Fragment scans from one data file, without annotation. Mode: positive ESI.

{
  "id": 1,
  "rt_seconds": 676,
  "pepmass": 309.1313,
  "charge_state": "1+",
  "data": [[95.0483,0.09],[101.0597,0.10],[101.0629,0.15],[108.0457,0.12],[131.0005,0.15],[132.9885,0.09],[173.1622,0.02],[184.8311,0.13],[190.8236,0.15],[195.0334,0.11],[271.2579,0.02],[273.0123,0.15],[278.1197,0.12],[309.1299,0.24],[309.1327,0.93],[309.1355,1.00]]
}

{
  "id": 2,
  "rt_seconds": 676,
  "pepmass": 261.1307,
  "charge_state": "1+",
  "data": [[114.0333,0.01],[129.0364,0.05],[141.8986,0.08],[184.8848,0.06],[261.1309,0.18],[261.1335,1.00]]
}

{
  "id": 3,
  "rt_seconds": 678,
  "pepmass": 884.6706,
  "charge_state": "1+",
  "data": [[101.0597,0.42],[101.0613,1.00],[101.0978,0.03],[102.0646,0.04],[117.0911,0.03],[173.1143,0.04],[173.1164,0.05],[173.1185,0.16],[173.1206,0.07],[173.1226,0.02],[173.1247,0.02],[173.1268,0.04],[174.1200,0.02],[245.1721,0.04],[245.1820,0.04],[245.1870,0.03],[289.2393,0.03],[317.2286,0.03],[347.2814,0.03],[391.3385,0.03],[394.0912,0.02],[443.2371,0.03],[461.3609,0.03],[463.3521,0.02],[514.3246,0.07],[591.3577,0.03],[749.5473,0.04],[804.6165,0.03],[865.5524,0.03],[867.6271,0.02],[867.6318,0.04],[867.6411,0.03],[869.6252,0.03],[884.6672,0.03],[884.6719,0.03],[884.6766,0.04]]
}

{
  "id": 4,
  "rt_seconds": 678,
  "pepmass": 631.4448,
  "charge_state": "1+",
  "data": [[101.0597,0.31],[115.0413,0.24],[121.1023,0.27],[125.0591,0.35],[125.0962,0.23],[125.0980,0.32],[125.1015,0.21],[157.0921,0.23],[175.0931,0.39],[213.1182,0.19],[228.1312,0.29],[245.1424,0.22],[315.1801,0.29],[355.1709,0.18],[374.1902,0.24],[415.2321,0.18],[415.2546,0.26],[427.3104,0.24],[441.3196,0.38],[441.3262,0.25],[441.3561,0.20],[442.3260,0.18],[456.3443,0.22],[469.3480,0.26],[470.3585,0.17],[471.3597,0.19],[483.3817,0.22],[484.3724,0.27],[484.3828,0.21],[498.3874,0.19],[597.3986,0.19],[597.4064,0.17],[631.4385,0.56],[631.4425,0.48],[631.4465,0.53],[631.4504,1.00]]
}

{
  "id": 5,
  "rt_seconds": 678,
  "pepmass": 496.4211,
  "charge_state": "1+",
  "data": [[95.0822,0.31],[97.0991,0.04],[119.0037,0.32],[125.0591,0.22],[198.1910,0.15],[215.2157,0.23],[307.3127,0.27],[338.2849,0.22],[426.1776,0.22],[431.2361,0.16],[433.5165,0.04],[443.3569,0.14],[451.2309,0.11],[454.1830,0.11],[479.4533,0.27],[479.4567,1.00],[479.4671,0.16],[480.4642,0.09]]
}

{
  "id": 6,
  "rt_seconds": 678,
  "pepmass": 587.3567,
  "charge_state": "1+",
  "data": [[121.0658,0.39],[121.0675,0.41],[121.0693,0.29],[125.0556,0.12],[163.0761,0.17],[163.0782,0.15],[171.1054,0.12],[177.1252,0.16],[177.1273,0.14],[177.1294,1.00],[177.1315,0.30],[178.1319,0.14],[207.0986,0.16],[207.1009,0.45],[207.1032,0.59],[207.1055,0.39],[219.1421,0.20],[263.1650,0.40],[263.1676,0.38],[263.1701,0.82],[263.1727,0.23],[264.1683,0.16],[264.1760,0.18],[265.1684,0.12],[344.2548,0.19],[367.1894,0.21],[387.1701,0.16],[456.1215,0.19],[475.2308,0.23],[475.2343,0.68],[475.2411,0.26],[476.2510,0.15],[530.2907,0.14],[531.3284,0.16],[535.0503,0.09],[535.0540,0.11]]
}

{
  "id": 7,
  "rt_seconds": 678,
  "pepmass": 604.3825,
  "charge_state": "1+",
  "data": [[121.0658,0.22],[121.0693,0.21],[163.0721,0.09],[177.1294,1.00],[189.0986,0.15],[207.1032,0.25],[207.1100,0.11],[217.1232,0.07],[219.1398,0.11],[263.1650,0.38],[263.1701,0.40],[313.1718,0.06],[415.2385,0.10],[475.2377,0.15],[475.2446,0.08],[476.1407,0.08],[476.2441,0.08],[477.2448,0.07],[531.2919,0.13],[532.2977,0.14],[547.0219,0.06],[567.3240,0.09],[587.3679,0.23],[588.3488,0.08],[604.3868,0.99]]
}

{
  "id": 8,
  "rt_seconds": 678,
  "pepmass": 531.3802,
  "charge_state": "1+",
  "data": [[121.0675,0.37],[130.1608,0.37],[165.0984,0.30],[177.1126,0.44],[231.8747,0.50],[263.2035,0.35],[269.1486,0.37],[277.2191,0.35],[345.2143,0.28],[404.1143,0.28],[411.1590,0.39],[415.1194,0.38],[417.1761,0.35],[428.1438,0.35],[432.2999,0.30],[435.3742,0.44],[435.3775,0.54],[435.4005,0.29],[436.3705,0.28],[436.4431,0.58],[449.1789,0.31],[452.3998,0.29],[454.4019,0.29],[471.0887,0.48],[505.4326,0.28],[515.3502,0.39],[515.3537,0.39],[515.3609,0.93],[515.3645,0.31],[515.3716,0.47],[516.3622,1.00],[522.3765,0.42],[525.2989,0.29],[531.3793,0.29],[531.3830,0.51],[531.3867,0.43]]
}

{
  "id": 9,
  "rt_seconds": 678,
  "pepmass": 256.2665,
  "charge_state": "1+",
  "data": [[102.0918,0.09],[103.0938,0.10],[256.2636,0.45],[256.2662,1.00],[256.2687,0.59]]
}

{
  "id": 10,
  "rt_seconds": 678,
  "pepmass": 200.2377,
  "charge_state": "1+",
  "data": [[116.1422,0.01],[116.1439,0.04],[116.1456,0.02],[116.1473,0.03],[116.1490,0.01],[117.1492,0.01],[200.2385,0.36],[200.2407,1.00]]
}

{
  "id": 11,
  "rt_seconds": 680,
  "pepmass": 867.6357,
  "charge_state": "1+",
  "data": [[101.0613,1.00],[101.0629,0.30],[101.0645,0.13],[157.1377,0.08],[173.1185,0.42],[173.1206,0.32],[173.1226,0.10],[173.1247,0.14],[239.1669,0.15],[245.1746,0.11],[245.1771,0.19],[245.1795,0.43],[246.1777,0.19],[246.1802,0.15],[247.1780,0.09],[261.1360,0.09],[535.0137,0.07],[566.4136,0.06],[596.3640,0.09],[725.1917,0.12],[787.5798,0.08],[789.5856,0.03],[816.5706,0.14],[827.0034,0.13],[833.5330,0.07],[848.3853,0.09],[848.5187,0.08],[848.5786,0.02],[865.5198,0.14],[865.5616,0.06],[865.6128,0.10],[865.6314,0.12],[867.6271,0.15]]
}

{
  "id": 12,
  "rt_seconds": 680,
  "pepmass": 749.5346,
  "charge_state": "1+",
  "data": [[198.1064,0.38],[429.2137,0.10],[542.2571,0.04],[549.3343,0.21],[651.4211,0.16],[672.5220,0.26],[672.5302,0.08],[693.1769,0.04],[747.4937,0.18],[749.5256,0.60],[749.5300,0.18],[749.5343,1.00],[749.5386,0.43],[749.5430,0.61]]
}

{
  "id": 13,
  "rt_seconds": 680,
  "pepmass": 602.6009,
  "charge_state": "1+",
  "data": [[109.1028,0.03],[284.2621,0.02],[295.3206,0.03],[587.5326,0.02],[600.5700,0.01],[602.5972,1.00],[602.6010,0.45],[602.6049,0.43],[602.6088,0.20]]
}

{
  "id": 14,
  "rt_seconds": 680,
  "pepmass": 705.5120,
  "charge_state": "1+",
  "data": [[95.0853,0.09],[130.0617,0.05],[214.1183,0.02],[221.1444,0.04],[227.1322,0.05],[483.3678,0.03],[513.3038,0.06],[628.5035,0.04],[628.5114,0.04],[668.4751,0.03],[673.3993,0.01],[703.4664,0.04],[703.5753,0.01],[703.5795,0.02],[705.5090,0.23],[705.5132,1.00],[705.5174,0.39],[705.5216,0.60]]
}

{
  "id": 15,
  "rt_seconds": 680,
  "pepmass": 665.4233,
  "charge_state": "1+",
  "data": [[101.0597,0.04],[111.0826,0.05],[125.0644,0.06],[133.0870,0.10],[156.0876,0.06],[171.1013,0.06],[275.1602,0.05],[286.1836,0.04],[386.1913,0.05],[387.1981,0.06],[410.1503,0.04],[456.3409,0.04],[469.3548,0.04],[498.3909,0.04],[584.4761,0.12],[639.5013,0.08],[651.4655,0.05],[654.4576,0.05],[656.5332,0.08],[656.5413,0.15],[662.4866,0.05],[663.4672,0.05],[663.4916,0.07],[663.4998,0.07],[665.4265,1.00]]
}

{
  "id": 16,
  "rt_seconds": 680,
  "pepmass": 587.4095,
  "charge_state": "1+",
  "data": [[95.0884,0.37],[100.0756,0.41],[101.0613,0.29],[112.0858,0.26],[217.1256,0.33],[217.1302,0.25],[270.1399,0.06],[371.2278,0.16],[397.2975,0.38],[427.0622,0.14],[441.3262,0.31],[441.3295,0.30],[442.3260,0.15],[455.3422,0.11],[497.2803,0.27],[506.0687,0.29],[532.3087,0.35],[547.3287,0.43],[551.3584,0.19],[567.3843,0.18],[568.3898,0.27],[585.4775,0.24],[585.4813,0.13],[585.4928,0.24],[587.4100,1.00],[587.4139,0.74],[587.4177,0.54]]
}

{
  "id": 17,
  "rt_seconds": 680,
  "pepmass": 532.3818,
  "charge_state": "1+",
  "data": [[142.9396,0.25],[149.0050,0.23],[177.1168,0.28],[199.1331,0.11],[303.2347,0.11],[323.2491,0.21],[345.2025,0.38],[403.2317,0.31],[403.2412,0.39],[423.2011,0.20],[435.3676,0.22],[435.3775,0.62],[436.3672,0.40],[451.2141,0.30],[471.0887,0.26],[471.2637,0.20],[482.7253,0.38],[491.2235,0.13],[492.1101,0.18],[501.2809,0.23],[515.3537,0.42],[515.3573,1.00],[515.3680,0.46],[516.3658,0.04],[516.3694,0.32],[530.7567,0.05],[532.3779,0.26],[532.3816,0.68],[532.3853,0.97],[532.3889,0.98]]
}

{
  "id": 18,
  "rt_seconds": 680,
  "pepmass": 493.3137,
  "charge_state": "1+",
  "data": [[101.0613,0.10],[105.0719,0.09],[110.0341,0.10],[112.0490,0.11],[120.0455,0.10],[138.0640,0.15],[155.0705,0.12],[171.0682,0.12],[332.1945,0.10],[380.2271,0.04],[393.2447,0.08],[413.3279,0.07],[432.2408,0.09],[435.1368,0.02],[442.0768,0.10],[451.1000,0.09],[453.1799,0.26],[461.3032,0.06],[493.3097,0.48],[493.3132,0.47],[493.3167,1.00],[493.3202,0.49]]
}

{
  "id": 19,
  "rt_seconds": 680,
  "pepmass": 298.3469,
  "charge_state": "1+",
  "data": [[110.1071,0.09],[111.1192,0.10],[153.1695,0.06],[169.1247,0.09],[186.2216,0.06],[186.2259,0.08],[256.2687,0.04],[256.2712,0.16],[257.2715,0.06],[298.3454,0.16],[298.3481,1.00],[298.3509,0.55]]
}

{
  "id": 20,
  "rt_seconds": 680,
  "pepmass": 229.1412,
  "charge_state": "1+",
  "data": [[116.0605,0.11],[165.9299,0.02],[172.1385,0.11],[212.1297,0.05],[229.1444,1.00]]
}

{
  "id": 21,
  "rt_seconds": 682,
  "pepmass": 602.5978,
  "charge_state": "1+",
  "data": [[98.0842,0.05],[321.3314,0.05],[600.5971,0.05],[602.5894,0.15],[602.5933,0.45],[602.5972,0.30],[602.6010,0.97],[602.6049,1.00]]
}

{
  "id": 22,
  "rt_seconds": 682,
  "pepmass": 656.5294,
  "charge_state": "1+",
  "data": [[97.1022,0.04],[99.1167,0.09],[99.1230,0.05],[111.0443,0.05],[111.1192,0.06],[113.0634,0.05],[113.1356,0.03],[117.0911,0.05],[131.0729,0.03],[133.0851,0.08],[133.0870,0.08],[133.0943,0.08],[141.1711,0.06],[309.2800,0.05],[353.2199,0.07],[363.2544,0.04],[387.2012,0.03],[469.3514,0.04],[469.3582,0.03],[533.4359,0.05],[602.6010,0.04],[628.4836,0.03],[639.4413,0.03],[639.4973,0.04],[639.5013,0.05],[639.5053,0.15],[639.5093,0.06],[640.5048,0.03],[640.5087,0.12],[641.5049,0.05],[645.4534,0.03],[654.5102,0.03],[656.5251,0.28],[656.5291,0.25],[656.5332,1.00],[656.5372,0.29]]
}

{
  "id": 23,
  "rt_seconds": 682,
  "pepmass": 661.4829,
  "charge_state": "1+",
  "data": [[97.1022,0.05],[99.0475,0.05],[101.0533,0.05],[109.1045,0.07],[111.1159,0.06],[125.0644,0.05],[125.0962,0.05],[130.1590,0.05],[199.0974,0.06],[199.1041,0.06],[213.1136,0.10],[227.1299,0.09],[317.2004,0.06],[369.1937,0.05],[369.1967,0.05],[369.1998,0.05],[384.2125,0.05],[387.2043,0.13],[387.2074,0.11],[388.2156,0.05],[416.2406,0.05],[428.3105,0.05],[455.3422,0.06],[504.1012,0.05],[607.4948,0.05],[625.4250,0.06],[625.4329,0.05],[625.4369,0.06],[626.4332,0.06],[626.4371,0.07],[626.4569,0.07],[643.4436,0.08],[659.4558,0.05],[661.4824,0.31],[661.4865,1.00],[661.4905,0.74]]
}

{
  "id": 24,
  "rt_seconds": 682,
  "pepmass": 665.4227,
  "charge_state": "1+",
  "data": [[139.1487,0.14],[146.1275,0.13],[173.1185,0.19],[173.1247,0.13],[183.0672,0.14],[323.1469,0.07],[353.2199,0.16],[379.2079,0.09],[409.1907,0.06],[487.2843,0.09],[497.0759,0.09],[567.4520,0.06],[584.3004,0.05],[584.4684,0.15],[584.4723,0.16],[584.4799,0.20],[584.5105,0.11],[622.0191,0.02],[632.5071,0.13],[651.5340,0.14],[663.4102,0.11],[663.4957,0.08],[663.4998,0.07],[665.4184,0.57],[665.4225,0.37],[665.4265,1.00],[665.4306,0.39]]
}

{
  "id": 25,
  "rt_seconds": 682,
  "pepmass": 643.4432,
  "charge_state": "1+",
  "data": [[95.0868,0.19],[97.0679,0.16],[97.1022,0.18],[97.1038,0.22],[107.0967,0.22],[111.0809,0.25],[111.0826,0.30],[115.0769,0.23],[125.0644,0.42],[125.0980,0.57],[126.0685,0.17],[129.0580,0.31],[157.0862,0.19],[171.1013,0.20],[171.1054,0.28],[199.0885,0.28],[213.1159,0.28],[369.1907,0.71],[369.1937,0.31],[370.1994,0.27],[387.1981,0.22],[387.2074,0.34],[387.2105,0.47],[455.3456,0.29],[456.3443,0.23],[459.2826,0.17],[469.3548,0.48],[483.3608,0.22],[483.3643,0.20],[483.3747,0.38],[483.3852,0.16],[511.4044,0.18],[625.4329,1.00],[625.4369,0.29],[627.4976,0.17],[643.4436,0.19]]
}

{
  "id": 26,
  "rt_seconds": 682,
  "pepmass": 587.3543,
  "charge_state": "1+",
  "data": [[121.0675,0.31],[122.0694,0.07],[147.0842,0.05],[155.1788,0.05],[163.0782,0.09],[174.1263,0.06],[177.1273,0.28],[177.1315,0.57],[178.1319,0.08],[207.1032,0.44],[208.1119,0.05],[245.1375,0.05],[263.1676,1.00],[264.1683,0.17],[313.1662,0.09],[391.3073,0.06],[443.0575,0.06],[475.2274,0.15],[475.2411,0.17],[476.2441,0.08],[477.2206,0.05],[522.0768,0.05],[549.3047,0.06],[552.4053,0.05],[569.4263,0.07]]
}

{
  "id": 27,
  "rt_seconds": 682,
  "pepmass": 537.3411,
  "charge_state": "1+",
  "data": [[97.0679,0.12],[145.1244,0.13],[160.9761,0.09],[162.9934,0.14],[195.0688,0.12],[200.0105,0.23],[223.0851,0.13],[273.1350,0.10],[340.1681,0.07],[371.1700,0.13],[371.3953,0.11],[419.0567,0.08],[448.0944,0.02],[485.1831,0.08],[485.2388,0.08],[535.3208,0.07],[537.3373,0.14],[537.3409,1.00],[537.3446,0.86],[537.3483,0.17]]
}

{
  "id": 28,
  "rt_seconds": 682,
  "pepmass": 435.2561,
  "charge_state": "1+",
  "data": [[119.0865,0.64],[119.0882,0.76],[127.9706,0.08],[143.0870,0.04],[149.0880,0.08],[168.0905,0.13],[171.7945,0.05],[173.1372,0.12],[319.1849,0.14],[324.2955,0.05],[420.2350,0.46],[420.2545,0.08],[421.2431,0.11],[422.1680,0.02],[435.2522,0.38],[435.2555,0.49],[435.2588,1.00],[435.2621,0.79]]
}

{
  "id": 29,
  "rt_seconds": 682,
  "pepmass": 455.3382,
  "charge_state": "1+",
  "data": [[107.0885,0.29],[109.0698,0.19],[149.0957,0.21],[218.2004,0.30],[239.2427,0.12],[279.2699,0.08],[284.1821,0.15],[334.9941,0.07],[345.0616,0.21],[351.1588,0.12],[357.2318,0.21],[415.2482,0.19],[422.3758,0.25],[439.5387,0.07],[455.3355,0.83],[455.3389,1.00],[455.3422,0.31]]
}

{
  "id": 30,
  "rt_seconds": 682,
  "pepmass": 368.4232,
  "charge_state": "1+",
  "data": [[198.1887,0.06],[237.2256,0.06],[368.4199,0.22],[368.4229,0.32],[368.4259,1.00]]
}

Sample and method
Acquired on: timsTOF fleX
Run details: method: timsTOF fleX; run type: blank
Data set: TIMSCONVERT Raw Data LC-TIMS-MS/MS MALDI-TIMS-qTOF-DD MAALDI-TIMS-qTOF-IMS
Keywords: timsconvert, penicillium, vibrio cholerae
Accession: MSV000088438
